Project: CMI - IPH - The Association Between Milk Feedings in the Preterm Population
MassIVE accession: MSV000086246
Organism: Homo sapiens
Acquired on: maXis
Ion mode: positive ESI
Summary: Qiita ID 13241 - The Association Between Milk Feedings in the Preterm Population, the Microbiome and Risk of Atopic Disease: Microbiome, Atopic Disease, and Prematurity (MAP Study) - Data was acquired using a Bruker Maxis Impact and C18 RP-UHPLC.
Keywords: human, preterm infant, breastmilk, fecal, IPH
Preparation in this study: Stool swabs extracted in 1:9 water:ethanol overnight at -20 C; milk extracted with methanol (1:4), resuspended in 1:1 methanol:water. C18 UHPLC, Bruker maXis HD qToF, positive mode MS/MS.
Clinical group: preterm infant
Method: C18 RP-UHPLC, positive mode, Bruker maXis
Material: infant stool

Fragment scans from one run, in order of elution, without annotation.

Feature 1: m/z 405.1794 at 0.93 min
> 125.095=5
> 163.074=4
> 181.052=26
> 199.064=74
> 200.067=7
> 217.074=100
> 218.080=10
> 219.072=5
> 227.059=21
> 235.085=32
> 245.069=75
> 246.074=7
> 263.080=29
> 341.161=8

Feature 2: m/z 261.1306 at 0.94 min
> 85.066=8
> 107.084=5
> 125.095=12
> 127.052=8
> 167.022=6
> 171.084=11
> 173.050=5
> 180.088=12
> 181.051=5
> 199.065=10
> 217.075=13
> 261.131=100

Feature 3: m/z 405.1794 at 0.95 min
> 105.035=7
> 125.097=6
> 143.105=10
> 181.054=26
> 199.063=70
> 200.073=7
> 217.075=100
> 218.079=9
> 227.061=21
> 235.084=32
> 237.078=6
> 245.069=80
> 246.073=11
> 255.016=5
> 263.081=26

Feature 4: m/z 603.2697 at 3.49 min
> 227.059=24
> 245.070=42
> 246.073=5
> 263.080=67
> 264.084=6
> 281.090=4
> 415.165=100
> 416.168=21
> 433.175=5

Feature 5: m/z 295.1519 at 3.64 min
> 105.035=9
> 109.064=6
> 133.064=8
> 160.991=59
> 165.992=6
> 179.001=78
> 180.005=7
> 184.004=7
> 197.011=96
> 198.014=6
> 202.016=4
> 215.022=100
> 233.033=8
> 237.090=4
> 237.111=6
> 267.054=8
> 285.064=6

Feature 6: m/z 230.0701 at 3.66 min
> 77.039=8
> 105.034=100
> 106.036=6
> 145.016=5
> 147.983=6
> 149.060=42
> 150.064=4
> 160.991=45
> 163.028=7
> 165.995=7
> 179.002=52
> 184.004=9
> 197.012=58
> 215.023=58

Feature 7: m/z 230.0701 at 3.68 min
> 77.039=7
> 105.034=100
> 106.037=5
> 147.984=5
> 149.060=42
> 150.063=4
> 160.991=34
> 165.993=7
> 179.002=43
> 184.005=8
> 197.012=48
> 202.016=5
> 215.023=49

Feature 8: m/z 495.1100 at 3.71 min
> 160.991=26
> 179.002=29
> 181.048=38
> 197.012=42
> 198.016=6
> 215.023=47
> 233.077=7
> 249.045=39
> 267.054=100
> 268.059=8
> 282.136=5
> 283.154=11
> 285.021=18
> 285.066=100
> 286.069=15
> 303.031=45
> 304.036=9
> 305.027=17

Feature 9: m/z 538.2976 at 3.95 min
> 89.059=6
> 105.032=4
> 133.085=7
> 144.077=4
> 148.004=4
> 177.112=7
> 193.084=3
> 195.088=6
> 233.078=7
> 267.160=4
> 309.169=4
> 311.153=4
> 325.125=6
> 337.106=12
> 535.290=18
> 535.790=4
> 538.298=100

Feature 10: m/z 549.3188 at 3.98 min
> 89.061=17
> 102.067=4
> 131.069=5
> 133.086=24
> 144.077=7
> 166.091=5
> 177.111=8
> 197.077=4
> 221.140=4
> 233.078=16
> 249.146=5
> 261.105=4
> 271.116=4
> 337.106=100
> 338.107=18
> 365.143=5

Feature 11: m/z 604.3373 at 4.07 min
> 89.060=11
> 131.070=5
> 133.086=21
> 148.003=5
> 155.097=6
> 166.091=8
> 177.111=13
> 181.086=6
> 267.054=5
> 289.110=5
> 337.107=9
> 365.139=7
> 601.332=8
> 601.828=6
> 602.336=5
> 604.336=100

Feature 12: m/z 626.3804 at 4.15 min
> 477.992=4
> 541.010=13
> 559.022=4
> 622.032=4
> 623.033=100
> 624.036=24

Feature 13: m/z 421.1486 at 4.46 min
> 105.035=5
> 178.999=3
> 197.013=4
> 261.110=12
> 295.084=3
> 313.102=3
> 419.241=11
> 421.148=100

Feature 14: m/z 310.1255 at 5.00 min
> 71.013=17
> 100.021=19
> 105.069=6
> 109.065=9
> 111.044=6
> 116.017=42
> 118.033=25
> 131.002=6
> 149.061=6
> 149.096=5
> 160.989=6
> 165.091=8
> 166.957=100
> 184.967=6

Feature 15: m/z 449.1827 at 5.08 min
> 105.034=25
> 125.096=5
> 149.024=34
> 149.061=100
> 150.063=15
> 447.275=5
> 449.180=21

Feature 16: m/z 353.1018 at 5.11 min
> 97.064=7
> 105.035=10
> 123.043=11
> 172.990=5
> 215.024=9
> 247.131=6
> 351.185=8
> 351.215=20
> 353.102=100

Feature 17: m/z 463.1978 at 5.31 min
> 151.076=3
> 157.018=5
> 161.095=3
> 233.080=7
> 271.118=4
> 347.113=21
> 461.285=3
> 463.197=100

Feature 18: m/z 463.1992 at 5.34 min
> 93.072=5
> 97.064=4
> 99.080=5
> 109.065=5
> 149.059=5
> 157.019=5
> 161.097=4
> 182.999=4
> 233.080=5
> 237.065=6
> 243.084=18
> 341.159=7
> 342.198=5
> 347.114=10
> 348.111=7
> 443.280=5
> 461.292=5
> 463.199=100

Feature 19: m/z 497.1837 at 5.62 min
> 123.044=2
> 157.085=2
> 181.085=2
> 233.080=37
> 234.087=5
> 237.111=2
> 305.100=2
> 381.098=24
> 382.101=6
> 497.184=100

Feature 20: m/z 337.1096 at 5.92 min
> 105.035=32
> 106.038=7
> 149.061=20
> 150.065=8
> 160.993=11
> 161.996=1
> 179.003=13
> 180.007=3
> 197.014=12
> 198.018=2
> 215.025=13
> 216.029=3
> 267.060=2
> 337.109=100

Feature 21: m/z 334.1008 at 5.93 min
> 105.035=57
> 106.038=5
> 149.062=100
> 150.065=10
> 160.993=12
> 179.004=12
> 197.015=15
> 215.025=15

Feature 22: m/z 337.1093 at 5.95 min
> 77.040=4
> 105.035=68
> 106.038=11
> 149.062=38
> 150.065=10
> 160.992=16
> 161.997=4
> 179.004=18
> 180.008=5
> 197.015=21
> 198.018=4
> 215.025=24
> 216.029=6
> 337.108=100

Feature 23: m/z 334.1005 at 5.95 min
> 105.035=54
> 106.038=4
> 149.062=100
> 150.065=9
> 160.993=9
> 179.004=10
> 197.015=12
> 215.026=12

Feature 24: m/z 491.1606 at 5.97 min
> 105.035=64
> 106.039=6
> 149.062=95
> 150.065=10
> 160.993=10
> 179.004=11
> 197.015=13
> 215.026=15
> 249.047=6
> 267.057=10
> 285.068=11
> 334.101=100
> 335.103=11
> 345.070=6
> 371.086=22
> 389.097=13
> 475.114=50
> 476.117=15

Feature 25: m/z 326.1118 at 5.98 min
> 77.039=5
> 105.035=98
> 106.038=10
> 149.062=100
> 150.063=13
> 163.026=4
> 181.037=7
> 199.048=13
> 200.050=4
> 207.055=6
> 225.065=8
> 285.067=4
> 303.073=7

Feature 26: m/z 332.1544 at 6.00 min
> 105.035=45
> 149.062=100
> 150.065=7
> 160.993=8
> 179.004=8
> 197.015=10
> 215.026=12

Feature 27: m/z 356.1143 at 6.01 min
> 105.035=50
> 106.039=4
> 149.061=100
> 150.064=5
> 160.994=6
> 179.003=7
> 197.015=8
> 215.026=11

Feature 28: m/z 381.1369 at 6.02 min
> 105.034=10
> 121.063=1
> 123.082=2
> 137.063=2
> 149.062=14
> 165.095=3
> 179.003=2
> 215.028=2
> 381.136=100

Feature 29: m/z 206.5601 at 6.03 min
> 77.041=13
> 95.050=5
> 105.035=100
> 106.038=8
> 117.005=5
> 147.984=16
> 160.993=55
> 165.998=17
> 179.003=52
> 184.008=13
> 197.014=68
> 198.017=9
> 202.018=8

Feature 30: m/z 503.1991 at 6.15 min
> 105.035=16
> 149.062=100
> 150.066=11
> 193.089=6

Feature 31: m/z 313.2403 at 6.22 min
> 105.036=47
> 149.062=100
> 150.064=6
> 313.240=18

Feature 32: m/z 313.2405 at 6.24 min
> 105.035=49
> 149.062=100
> 150.066=7
> 313.240=18

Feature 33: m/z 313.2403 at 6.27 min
> 105.036=54
> 149.062=100
> 150.065=5
> 313.240=16

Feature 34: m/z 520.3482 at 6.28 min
> 86.098=11
> 104.109=28
> 105.035=8
> 123.081=6
> 125.001=6
> 149.061=5
> 157.019=5
> 163.076=13
> 184.076=100
> 185.079=8
> 195.095=6
> 261.113=9
> 263.130=5
> 277.078=5
> 311.146=4
> 311.194=5
> 337.111=6
> 520.348=17

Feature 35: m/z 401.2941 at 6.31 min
> 119.084=1
> 149.062=3
> 156.082=1
> 157.017=2
> 163.078=1
> 179.004=2
> 187.066=2
> 197.013=1
> 204.043=1
> 271.078=2
> 289.092=1
> 345.151=4
> 399.194=2
> 401.294=100

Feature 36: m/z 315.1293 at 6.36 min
> 105.036=46
> 106.038=6
> 149.062=100
> 150.065=10
> 313.237=8

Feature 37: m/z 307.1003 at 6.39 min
> 95.087=5
> 105.035=34
> 133.104=4
> 149.062=7
> 151.114=5
> 157.022=6
> 159.119=4
> 163.080=17
> 165.094=100
> 166.097=6
> 179.108=6
> 193.125=22
> 207.141=7

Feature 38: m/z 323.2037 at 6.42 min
> 109.007=10
> 137.002=100
> 155.013=11

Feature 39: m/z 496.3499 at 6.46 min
> 86.099=5
> 104.109=22
> 125.002=7
> 184.077=100
> 185.080=7
> 478.338=4
> 496.350=12

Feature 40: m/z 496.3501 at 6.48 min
> 86.098=6
> 104.109=24
> 125.002=8
> 184.077=100
> 185.080=8
> 313.280=4
> 496.349=11

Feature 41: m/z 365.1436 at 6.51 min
> 105.035=20
> 106.039=3
> 160.994=2
> 163.079=6
> 164.083=1
> 179.006=4
> 197.016=3
> 198.019=1
> 215.027=5
> 365.143=100

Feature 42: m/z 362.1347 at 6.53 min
> 105.036=100
> 106.039=7
> 160.995=6
> 163.079=62
> 164.082=6
> 179.005=6
> 197.015=7
> 215.027=7

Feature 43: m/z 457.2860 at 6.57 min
> 105.036=4
> 123.043=2
> 137.097=1
> 145.069=1
> 149.062=3
> 157.020=2
> 181.086=2
> 183.125=1
> 195.102=2
> 197.082=2
> 221.115=1
> 247.138=2
> 255.124=3
> 267.130=2
> 282.284=1
> 291.164=3
> 313.167=2
> 457.287=100

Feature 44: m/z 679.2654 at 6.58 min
> 337.112=100
> 338.116=22
> 365.144=58
> 366.146=16
> 676.419=6
> 676.919=5

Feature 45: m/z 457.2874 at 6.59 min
> 97.066=1
> 105.036=2
> 111.081=1
> 123.046=2
> 123.083=1
> 137.058=1
> 137.100=1
> 149.063=2
> 163.080=3
> 179.104=1
> 207.064=1
> 209.080=1
> 211.095=1
> 219.103=1
> 291.166=1
> 313.166=1
> 454.201=3
> 457.287=100

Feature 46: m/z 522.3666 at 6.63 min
> 86.099=5
> 104.109=24
> 125.002=7
> 184.077=100
> 185.080=7
> 339.296=4
> 522.367=14

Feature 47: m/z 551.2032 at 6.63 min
> 105.036=15
> 149.063=100
> 150.066=11
> 163.078=4
> 193.090=7
> 365.146=5

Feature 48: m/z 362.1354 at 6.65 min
> 105.036=100
> 106.039=7
> 160.994=7
> 163.079=71
> 164.082=6
> 179.005=8
> 197.016=10
> 215.028=9

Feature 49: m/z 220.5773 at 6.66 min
> 77.041=11
> 81.035=7
> 95.052=9
> 105.036=100
> 106.042=6
> 146.076=4
> 147.985=12
> 160.994=52
> 165.996=10
> 179.005=54
> 180.007=4
> 184.008=11
> 197.017=63
> 201.007=4
> 202.023=5
> 215.028=60
> 216.035=5

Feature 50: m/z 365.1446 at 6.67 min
> 105.036=26
> 106.040=4
> 160.994=3
> 163.079=7
> 164.081=1
> 179.005=4
> 197.016=5
> 215.027=5
> 216.029=1
> 243.104=5
> 365.144=100

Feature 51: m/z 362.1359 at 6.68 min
> 105.036=100
> 106.039=7
> 160.994=8
> 163.079=68
> 164.082=6
> 179.006=10
> 197.017=9
> 215.027=10

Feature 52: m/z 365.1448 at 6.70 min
> 105.036=20
> 106.039=3
> 160.995=2
> 163.079=6
> 179.006=5
> 197.017=4
> 198.020=1
> 215.027=4
> 243.105=6
> 244.106=1
> 365.144=100

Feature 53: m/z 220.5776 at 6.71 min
> 77.040=8
> 95.052=7
> 105.036=100
> 106.039=8
> 126.987=5
> 147.985=16
> 160.994=59
> 161.997=5
> 165.025=5
> 165.998=18
> 179.006=62
> 180.007=6
> 184.009=16
> 197.016=75
> 198.019=4
> 202.022=5
> 215.028=55
> 216.030=6

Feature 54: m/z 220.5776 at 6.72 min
> 77.040=10
> 95.052=6
> 105.036=100
> 106.038=6
> 147.985=10
> 160.995=36
> 163.080=6
> 165.996=12
> 179.005=47
> 180.009=5
> 184.008=6
> 197.017=49
> 198.021=5
> 215.029=53

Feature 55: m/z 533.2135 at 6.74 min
> 105.036=85
> 106.040=7
> 163.079=100
> 164.082=10
> 179.006=9
> 195.092=11
> 197.016=11
> 215.028=12
> 301.115=23
> 319.056=12
> 362.136=48
> 381.110=23
> 399.121=55
> 400.124=13
> 503.150=84
> 504.153=30
> 521.160=32
> 522.164=12

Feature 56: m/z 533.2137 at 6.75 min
> 105.036=92
> 106.039=9
> 163.079=100
> 164.082=14
> 179.004=9
> 195.092=16
> 197.016=11
> 215.027=16
> 301.116=22
> 319.057=11
> 362.136=45
> 381.110=23
> 399.121=58
> 400.124=15
> 503.150=78
> 504.153=28
> 521.161=34
> 522.163=12

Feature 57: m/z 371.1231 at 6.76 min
> 77.042=6
> 105.036=100
> 106.041=5
> 119.087=4
> 123.084=7
> 149.063=7
> 157.024=4
> 163.079=35
> 164.082=4
> 293.037=5

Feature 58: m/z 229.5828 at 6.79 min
> 77.042=8
> 105.036=100
> 106.039=5
> 147.987=12
> 160.995=47
> 165.996=12
> 179.007=66
> 184.006=12
> 197.016=50
> 215.028=84

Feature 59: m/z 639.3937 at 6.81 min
> 89.062=14
> 121.067=8
> 133.088=19
> 144.080=9
> 166.094=7
> 177.116=13
> 247.211=14
> 295.123=5
> 295.158=11
> 337.213=9
> 365.144=33
> 366.148=12
> 407.214=12
> 451.240=10
> 495.270=6
> 637.384=22
> 637.720=17
> 639.390=100

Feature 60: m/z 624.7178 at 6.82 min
> 478.001=4
> 540.019=12
> 622.044=100
> 623.046=20
> 624.714=5

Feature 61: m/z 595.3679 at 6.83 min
> 89.062=18
> 121.067=15
> 124.083=6
> 133.089=28
> 144.080=7
> 166.094=6
> 177.116=17
> 247.212=12
> 251.089=5
> 291.239=6
> 363.186=5
> 365.144=18
> 407.213=12
> 451.241=16
> 495.270=13
> 593.357=40
> 593.691=36
> 595.363=100

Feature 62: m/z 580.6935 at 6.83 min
> 89.062=20
> 121.068=14
> 133.089=26
> 144.080=9
> 147.084=8
> 166.093=7
> 177.116=20
> 247.211=17
> 291.240=7
> 363.189=7
> 365.143=20
> 407.213=22
> 451.241=20
> 452.245=7
> 495.270=12
> 578.680=70
> 579.014=65
> 580.686=100

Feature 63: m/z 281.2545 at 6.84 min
> 67.057=9
> 81.072=12
> 83.088=9
> 91.056=13
> 95.088=31
> 97.104=10
> 105.071=14
> 109.104=24
> 119.089=10
> 121.104=12
> 133.104=22
> 135.120=10
> 137.136=12
> 147.120=13
> 149.027=100
> 149.137=15
> 150.029=12
> 161.135=9

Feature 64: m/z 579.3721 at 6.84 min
> 89.062=69
> 121.068=56
> 124.083=13
> 133.089=100
> 144.080=31
> 147.083=25
> 165.094=17
> 166.095=20
> 177.116=63
> 247.212=51
> 248.213=14
> 291.240=24
> 363.187=19
> 365.145=38
> 366.151=17
> 407.212=36
> 451.241=51
> 495.270=36

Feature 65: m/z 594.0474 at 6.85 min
> 87.046=21
> 89.063=45
> 121.068=57
> 124.083=29
> 133.089=80
> 144.081=28
> 147.083=23
> 165.094=24
> 166.093=35
> 247.212=39
> 251.087=19
> 365.144=100
> 366.148=29
> 407.213=31
> 451.241=44
> 495.268=30
> 591.426=21
> 592.360=29

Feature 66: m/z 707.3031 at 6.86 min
> 365.146=100
> 366.150=23
> 705.441=44

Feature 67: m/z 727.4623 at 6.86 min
> 89.062=5
> 102.071=2
> 121.068=3
> 133.089=10
> 144.081=3
> 165.095=2
> 166.095=2
> 177.117=5
> 247.212=6
> 291.239=5
> 365.147=2
> 407.217=2
> 451.242=3
> 495.269=2
> 724.443=5
> 724.951=4
> 725.451=2
> 727.455=100

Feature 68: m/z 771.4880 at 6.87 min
> 89.062=4
> 121.068=2
> 133.089=8
> 144.081=4
> 147.084=2
> 166.095=4
> 177.117=5
> 188.108=2
> 221.144=2
> 247.212=6
> 291.240=5
> 407.216=2
> 451.243=3
> 495.270=2
> 768.476=6
> 768.977=5
> 769.485=3
> 771.482=100

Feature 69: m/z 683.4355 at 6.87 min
> 89.062=5
> 102.070=2
> 121.068=4
> 133.089=10
> 144.081=2
> 165.094=2
> 166.096=2
> 177.116=5
> 247.213=5
> 291.240=3
> 365.146=5
> 366.150=3
> 407.213=2
> 451.240=3
> 680.417=7
> 680.920=6
> 681.421=3
> 683.428=100

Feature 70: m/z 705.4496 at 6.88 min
> 89.063=5
> 121.069=2
> 133.090=8
> 144.082=2
> 147.085=2
> 166.096=2
> 177.118=3
> 247.213=5
> 291.241=4
> 365.148=35
> 366.152=7
> 407.217=2
> 451.246=3
> 495.271=2
> 702.436=5
> 702.940=4
> 703.441=2
> 705.445=100

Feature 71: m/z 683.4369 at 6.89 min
> 89.063=5
> 121.069=3
> 133.090=9
> 144.081=2
> 165.096=2
> 166.096=2
> 177.117=5
> 247.214=5
> 291.241=3
> 365.149=2
> 366.150=2
> 407.216=2
> 451.243=3
> 495.273=2
> 680.421=7
> 680.923=5
> 681.426=3
> 683.430=100

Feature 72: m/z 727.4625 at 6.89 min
> 89.063=5
> 121.068=2
> 133.090=7
> 144.082=2
> 147.084=1
> 165.096=2
> 166.096=2
> 177.118=4
> 247.214=6
> 291.240=4
> 365.147=1
> 407.219=2
> 451.245=3
> 495.270=2
> 724.448=5
> 724.954=4
> 725.451=2
> 727.459=100

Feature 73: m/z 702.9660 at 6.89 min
> 89.063=35
> 102.071=8
> 121.068=20
> 124.084=11
> 133.090=67
> 144.081=19
> 147.085=12
> 163.080=10
> 165.096=15
> 177.118=29
> 221.146=12
> 247.213=43
> 291.241=35
> 365.148=100
> 366.149=12
> 407.216=14
> 451.243=17
> 495.273=14

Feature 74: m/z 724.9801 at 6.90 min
> 85.104=14
> 89.063=52
> 121.069=22
> 133.090=100
> 144.081=20
> 147.085=18
> 165.096=15
> 166.096=18
> 175.101=14
> 177.117=59
> 188.107=15
> 247.213=74
> 291.240=45
> 365.149=52
> 407.219=19
> 423.210=14
> 451.246=25
> 495.272=19
